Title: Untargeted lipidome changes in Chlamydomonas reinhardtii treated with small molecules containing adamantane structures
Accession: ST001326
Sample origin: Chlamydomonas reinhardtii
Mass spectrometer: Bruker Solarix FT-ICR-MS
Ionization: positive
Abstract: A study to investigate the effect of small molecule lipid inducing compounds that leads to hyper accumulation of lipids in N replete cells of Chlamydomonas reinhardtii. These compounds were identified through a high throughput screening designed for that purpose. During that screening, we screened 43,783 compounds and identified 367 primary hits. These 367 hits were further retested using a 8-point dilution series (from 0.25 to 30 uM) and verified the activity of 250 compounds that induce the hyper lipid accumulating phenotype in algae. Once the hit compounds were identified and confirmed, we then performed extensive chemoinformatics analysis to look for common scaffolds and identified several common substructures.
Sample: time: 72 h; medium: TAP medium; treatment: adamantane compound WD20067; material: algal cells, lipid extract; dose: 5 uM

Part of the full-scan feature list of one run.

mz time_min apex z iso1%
807.426 22.65 2.7e6 - -
808.519 22.65 2.5e6 1 45
772.485 22.65 2.2e6 - -
757.506 22.65 2.2e6 2 95
1519.926 22.66 4.2e6 1 100
255.503 22.66 3.7e6 3 39
995.472 22.66 2.2e6 1 50
726.485 22.67 7.2e6 - -
1528.964 22.67 6.2e6 1 94
834.452 22.67 4.1e6 1 54
587.455 22.67 3.5e6 - -
496.252 22.67 2.3e6 - -
1655.812 22.68 7.8e6 1 121
1123.657 22.68 6.3e6 1 83
781.495 22.68 3.2e6 - -
1655.410 22.68 3.1e6 1 122
763.455 22.68 2.7e6 - -
771.368 22.68 2.1e6 1 49
1632.947 22.69 2.0e6 1 115
780.448 22.70 3.2e6 1 42
763.491 22.71 4.6e6 - -
1186.586 22.71 3.4e6 - -
780.401 22.71 3.3e6 1 42
591.486 22.71 2.8e6 1 40
591.470 22.71 2.8e6 1 38
780.516 22.72 7.2e6 1 41
748.552 22.72 4.5e6 1 42
792.502 22.72 2.7e6 1 54
1669.923 22.73 9.5e6 1 112
1669.802 22.73 4.3e6 1 128
1944.858 22.73 2.9e6 - -
967.542 22.73 2.5e6 - -
363.260 22.73 2.0e6 2 52
780.476 22.75 4.8e6 - -
726.411 22.76 8.1e6 1 48
363.237 22.76 2.8e6 2 48
1817.700 22.77 2.4e6 - -
925.498 22.79 4.9e6 1 68
992.529 22.79 2.6e6 - -
1124.600 22.79 2.1e6 1 66
454.248 22.80 6.9e6 - -
1932.308 22.80 5.3e6 - -
955.507 22.80 3.1e6 - -
994.472 22.81 3.5e6 - -
911.460 22.81 3.1e6 - -
1813.748 22.83 6.0e6 - -
1940.682 22.83 4.4e6 - -
302.489 22.83 3.3e6 - -
811.562 22.83 2.2e6 - -
792.575 22.85 3.3e6 - -
1818.925 22.85 3.2e6 - -
925.412 22.85 2.7e6 1 75
773.451 22.85 2.2e6 1 67
453.746 22.86 1.1e7 1 29
1814.708 22.86 7.4e6 1 98
752.525 22.86 4.5e6 1 46
809.533 22.86 3.6e6 1 63
752.481 22.86 2.4e6 1 51
1523.958 22.86 2.1e6 1 111
589.469 22.87 3.5e6 1 41
773.496 22.87 2.5e6 - -
1658.821 22.88 9.4e6 1 70
908.281 22.88 7.2e6 1 68
453.792 22.88 6.3e6 1 21
1928.142 22.88 4.1e6 - -
589.451 22.88 3.0e6 1 46
1923.992 22.88 2.9e6 - -
302.823 22.88 2.3e6 - -
1519.006 22.89 1.1e7 1 93
454.236 22.89 8.3e6 2 36
384.266 22.89 8.0e6 2 45
1813.290 22.89 4.1e6 - -
384.276 22.89 4.0e6 2 48
1512.969 22.89 3.2e6 1 86
1944.894 22.89 2.9e6 - -
1657.420 22.89 2.8e6 1 111
1654.791 22.89 2.6e6 - -
1519.570 22.89 2.4e6 3 321
1518.567 22.89 2.4e6 3 318
792.536 22.89 2.2e6 - -
809.563 22.90 4.9e6 - -
573.457 22.90 2.2e6 - -
762.463 22.91 7.0e6 1 44
1651.785 22.91 5.8e6 1 109
836.467 22.91 5.3e6 1 50
573.474 22.91 3.1e6 - -
810.587 22.91 2.9e6 1 66
646.560 22.91 2.7e6 - -
573.450 22.91 2.1e6 - -
454.278 22.91 2.0e6 - -
910.458 22.92 1.2e7 - -
1814.298 22.92 6.0e6 1 97
763.511 22.92 4.5e6 1 44
302.503 22.92 3.7e6 3 56
762.397 22.92 3.5e6 1 45
1651.395 22.92 2.1e6 1 124
1936.447 22.93 5.9e6 - -
836.544 22.93 5.0e6 1 50
1817.924 22.95 7.1e6 - -
454.719 22.95 6.0e6 - -
794.516 22.95 3.5e6 1 54
907.639 22.95 2.2e6 - -
762.507 22.96 9.9e6 - -
810.560 22.96 3.2e6 - -
647.066 22.96 2.2e6 - -
454.256 22.97 5.7e6 - -
1928.115 22.97 4.2e6 - -
384.303 22.97 2.7e6 - -
992.471 22.99 7.2e6 1 83
1813.714 22.99 5.2e6 - -
1562.986 23.00 3.1e6 1 118
302.496 23.00 2.1e6 - -
454.293 23.01 4.6e6 - -
1940.676 23.01 4.4e6 - -
1928.152 23.01 4.0e6 - -
302.538 23.01 2.8e6 3 73
646.598 23.01 2.7e6 - -
646.133 23.01 2.0e6 - -
992.389 23.02 4.9e6 1 82
1719.404 23.02 3.8e6 3 167
1721.744 23.02 2.7e6 1 47
1735.984 23.03 3.5e6 1 133
469.727 23.03 3.0e6 1 28
1720.406 23.03 2.7e6 3 177
939.349 23.05 7.4e6 1 78
992.535 23.05 3.8e6 1 100
1718.397 23.05 3.1e6 3 172
1936.484 23.06 5.6e6 - -
942.518 23.06 2.8e6 - -
1101.504 23.07 2.8e6 1 81
937.533 23.07 2.4e6 - -
939.425 23.08 1.0e7 1 78
1640.907 23.08 4.8e6 1 118
1640.517 23.08 3.3e6 1 131
1606.851 23.08 3.2e6 1 79
1681.005 23.08 3.2e6 - -
270.837 23.08 2.7e6 3 32
1187.589 23.08 2.7e6 - -
1623.877 23.08 2.3e6 1 98
470.228 23.08 2.3e6 - -
1624.000 23.09 1.1e7 1 92
941.518 23.09 7.3e6 - -
939.480 23.09 5.7e6 - -
1640.792 23.09 2.4e6 1 138
800.459 23.09 2.4e6 1 55
1070.598 23.10 3.8e6 1 76
1048.668 23.10 2.3e6 1 75
1235.295 23.10 2.1e6 2 136
406.265 23.11 1.1e7 2 40
406.273 23.11 6.0e6 2 48
406.303 23.11 5.8e6 2 44
270.876 23.11 3.0e6 3 38
1944.878 23.11 2.9e6 - -
270.847 23.11 2.4e6 3 38
800.580 23.12 1.0e7 1 58
880.587 23.12 2.7e6 1 57
906.550 23.13 3.2e6 - -
906.469 23.13 2.1e6 - -
1822.998 23.14 2.3e6 1 76
466.348 23.16 8.6e6 2 55
1726.834 23.16 5.1e6 1 102
310.858 23.16 3.9e6 3 56
310.909 23.16 3.8e6 3 57
1923.998 23.16 3.0e6 - -
1727.043 23.17 1.2e7 1 101
310.873 23.17 5.3e6 3 40
1650.013 23.17 4.4e6 1 103
233.152 23.17 3.3e6 - -
931.435 23.17 3.2e6 - -
310.866 23.17 3.0e6 3 44
1726.475 23.17 2.8e6 1 101
233.148 23.17 2.2e6 - -
1667.039 23.18 6.2e6 1 97
1632.995 23.18 3.3e6 1 107
801.553 23.19 2.8e6 - -
903.448 23.20 6.5e6 1 72
931.527 23.20 5.6e6 - -
1753.861 23.20 3.4e6 1 52
1847.097 23.20 2.8e6 1 117
1753.049 23.21 7.0e6 1 97
766.561 23.21 6.6e6 1 52
419.248 23.21 5.3e6 2 48
794.435 23.21 3.3e6 1 48
419.279 23.21 2.6e6 2 56
794.485 23.21 2.4e6 1 53
934.567 23.22 1.1e7 1 28
794.521 23.22 6.1e6 1 58
937.555 23.22 3.3e6 - -
919.438 23.22 3.2e6 1 64
949.532 23.22 3.0e6 - -
1936.458 23.23 6.0e6 - -
479.274 23.24 5.2e6 2 57
958.373 23.24 2.6e6 1 58
479.293 23.24 2.6e6 2 58
931.490 23.24 2.5e6 - -
479.314 23.24 2.5e6 2 57
903.494 23.26 1.1e7 1 57
919.526 23.26 1.1e7 - -
903.379 23.26 6.5e6 1 61
920.491 23.26 3.6e6 1 39
988.615 23.26 2.1e6 1 62
729.486 23.26 2.1e6 - -
937.516 23.26 2.1e6 1 42
919.563 23.26 2.0e6 - -
748.505 23.27 9.8e6 1 53
939.471 23.27 5.0e6 - -
766.518 23.27 4.1e6 1 44
646.740 23.27 2.3e6 - -
748.446 23.28 7.1e6 1 46
374.256 23.28 2.6e6 2 47
766.452 23.28 2.6e6 - -
1005.506 23.28 2.3e6 - -
920.529 23.29 6.4e6 1 40
1004.607 23.29 5.8e6 1 67
919.487 23.29 5.5e6 - -
813.469 23.29 2.7e6 - -
865.497 23.30 3.9e6 1 56
919.367 23.30 3.8e6 1 60
1936.484 23.31 5.8e6 - -
940.478 23.31 3.8e6 - -
1004.503 23.31 3.1e6 - -
774.511 23.31 2.4e6 - -
751.521 23.32 5.3e6 - -
1004.420 23.32 2.3e6 1 76
1932.300 23.33 5.4e6 - -
774.565 23.33 3.1e6 - -
776.525 23.34 1.1e7 - -
907.430 23.34 6.5e6 - -
1924.042 23.34 3.0e6 - -
750.461 23.36 8.7e6 1 50
919.467 23.36 4.8e6 - -
375.264 23.36 3.5e6 2 47
917.495 23.36 2.5e6 - -
1940.678 23.37 4.8e6 - -
732.509 23.37 4.7e6 1 51
891.462 23.37 4.5e6 - -
732.456 23.37 3.2e6 1 51
891.497 23.38 6.9e6 - -
1944.920 23.38 2.8e6 - -
865.465 23.38 2.6e6 1 60
1928.143 23.39 4.2e6 - -
891.437 23.39 4.0e6 1 90
766.538 23.39 3.6e6 - -
1940.712 23.40 4.6e6 - -
892.467 23.40 3.7e6 - -
891.348 23.40 3.2e6 1 73
733.537 23.40 3.0e6 - -
702.467 23.40 2.4e6 1 45
774.541 23.40 2.4e6 - -
976.539 23.40 2.0e6 1 94
776.468 23.41 9.5e6 1 55
729.506 23.41 5.7e6 - -
388.269 23.41 4.0e6 2 50
1170.590 23.43 2.2e6 1 102
905.390 23.43 2.1e6 1 58
891.413 23.44 2.4e6 1 67
732.557 23.46 8.9e6 1 54
1932.276 23.46 5.2e6 - -
702.510 23.46 4.5e6 1 57
869.529 23.46 3.9e6 1 54
976.579 23.46 2.4e6 1 84
778.548 23.46 2.2e6 - -
1936.450 23.47 5.9e6 - -
963.452 23.47 3.6e6 1 68
905.500 23.47 3.0e6 - -
919.487 23.47 2.1e6 - -
728.479 23.48 1.1e7 - -
776.517 23.48 8.3e6 1 61
802.595 23.48 2.6e6 1 55
802.565 23.48 2.2e6 1 71
837.495 23.49 9.9e6 - -
577.475 23.49 6.8e6 1 41
947.557 23.49 2.7e6 - -
963.550 23.50 8.7e6 1 54
427.273 23.50 4.1e6 - -
1606.893 23.50 3.3e6 - -
963.375 23.50 2.6e6 - -
288.742 23.50 2.2e6 2 37
577.444 23.51 5.9e6 1 40
963.510 23.51 4.5e6 1 63
948.559 23.51 3.5e6 1 51
839.592 23.51 3.5e6 - -
1923.981 23.51 2.9e6 - -
959.577 23.51 2.8e6 - -
857.557 23.51 2.4e6 - -
728.426 23.52 7.0e6 1 48
837.391 23.52 6.9e6 1 47
1690.469 23.52 6.4e6 1 81
933.538 23.52 2.7e6 - -
1606.532 23.52 2.7e6 1 102
364.245 23.52 2.5e6 2 50
786.554 23.52 2.3e6 - -
284.842 23.52 2.1e6 - -
385.279 23.53 5.9e6 - -
838.495 23.53 5.4e6 - -
427.281 23.53 5.4e6 2 49
1692.820 23.53 5.3e6 1 41
377.270 23.53 3.8e6 2 49
418.737 23.53 3.3e6 2 43
573.476 23.53 2.9e6 1 50
922.607 23.53 2.6e6 1 54
1522.594 23.53 2.3e6 1 87
1527.988 23.53 2.2e6 1 88
256.846 23.53 2.1e6 3 49
728.502 23.54 1.1e7 1 41
1690.815 23.54 9.0e6 - -
903.449 23.54 4.7e6 1 70
798.562 23.54 2.1e6 - -
427.265 23.55 7.8e6 2 42
838.616 23.55 6.8e6 - -
1574.954 23.55 6.0e6 1 93
385.284 23.55 4.7e6 2 52
1673.991 23.55 3.7e6 1 87
811.581 23.55 3.7e6 - -
738.462 23.55 3.2e6 1 48
750.507 23.55 2.7e6 - -
377.251 23.57 1.1e7 2 49
837.452 23.57 9.9e6 1 49
812.593 23.57 7.9e6 1 60
854.358 23.57 6.6e6 1 56
728.470 23.57 5.6e6 1 46
1583.964 23.57 4.3e6 1 88
839.543 23.57 4.0e6 - -
385.312 23.57 3.5e6 2 47
1944.855 23.57 2.8e6 - -
748.497 23.57 2.8e6 - -
2438.369 23.57 2.1e6 1 79
1600.800 23.58 7.0e6 1 89
839.624 23.58 6.8e6 - -
385.270 23.58 5.7e6 2 43
382.241 23.58 4.1e6 2 43
1606.833 23.58 4.0e6 1 79
1600.501 23.58 3.8e6 1 108
575.429 23.58 3.5e6 1 40
575.458 23.58 3.1e6 - -
427.316 23.58 2.7e6 2 46
796.450 23.58 2.3e6 - -
764.462 23.59 1.1e7 1 45
738.487 23.59 9.1e6 1 44
575.477 23.59 8.8e6 1 35
1517.005 23.59 8.1e6 1 88
377.264 23.59 5.1e6 2 44
812.522 23.59 3.7e6 1 50
796.504 23.59 2.9e6 1 55
797.550 23.59 2.7e6 - -
747.497 23.60 4.6e6 - -
377.805 23.60 2.1e6 - -
764.412 23.61 9.1e6 1 47
796.572 23.61 8.0e6 1 60
1928.119 23.61 4.2e6 - -
840.628 23.61 3.4e6 - -
435.780 23.61 3.2e6 2 57
832.581 23.61 3.1e6 - -
1642.787 23.61 3.0e6 - -
435.817 23.61 2.4e6 2 52
909.608 23.61 2.2e6 - -
840.551 23.61 2.0e6 - -
1729.858 23.62 9.4e6 1 113
435.746 23.62 9.0e6 2 56
1510.968 23.62 8.7e6 1 95
377.276 23.62 5.2e6 2 51
871.343 23.62 5.0e6 1 60
435.763 23.62 4.9e6 2 51
1729.406 23.62 3.2e6 1 115
1485.941 23.62 2.5e6 1 56
951.568 23.62 2.3e6 1 71
382.266 23.62 2.1e6 - -
1639.696 23.63 3.8e6 - -
1109.674 23.63 3.7e6 1 106
908.514 23.63 3.3e6 1 51
1646.738 23.64 5.1e6 - -
1110.661 23.64 3.6e6 1 58
908.567 23.64 3.4e6 - -
1732.727 23.64 3.2e6 - -
1172.610 23.65 6.4e6 1 90
1729.735 23.65 6.2e6 - -
1630.944 23.65 5.2e6 1 124
908.604 23.65 4.3e6 - -
766.519 23.65 4.3e6 - -
1873.021 23.65 3.1e6 1 76
823.521 23.65 2.7e6 2 106
918.515 23.65 2.6e6 - -
1649.748 23.65 2.3e6 - -
948.523 23.65 2.1e6 - -
1620.981 23.67 8.4e6 1 115
1788.869 23.67 6.0e6 - -
1732.103 23.67 5.0e6 1 120
1639.440 23.67 4.5e6 1 108
1705.040 23.67 3.2e6 1 152
812.550 23.67 2.4e6 - -
1687.090 23.67 2.4e6 1 102
820.000 23.67 2.3e6 2 118
1642.710 23.67 2.1e6 - -
1785.861 23.68 6.8e6 1 146
1681.052 23.68 6.7e6 1 91
1871.001 23.68 2.7e6 1 136
1646.476 23.69 5.4e6 1 106
1088.403 23.69 3.0e6 - -
885.493 23.70 7.4e6 - -
1771.087 23.70 3.6e6 1 95
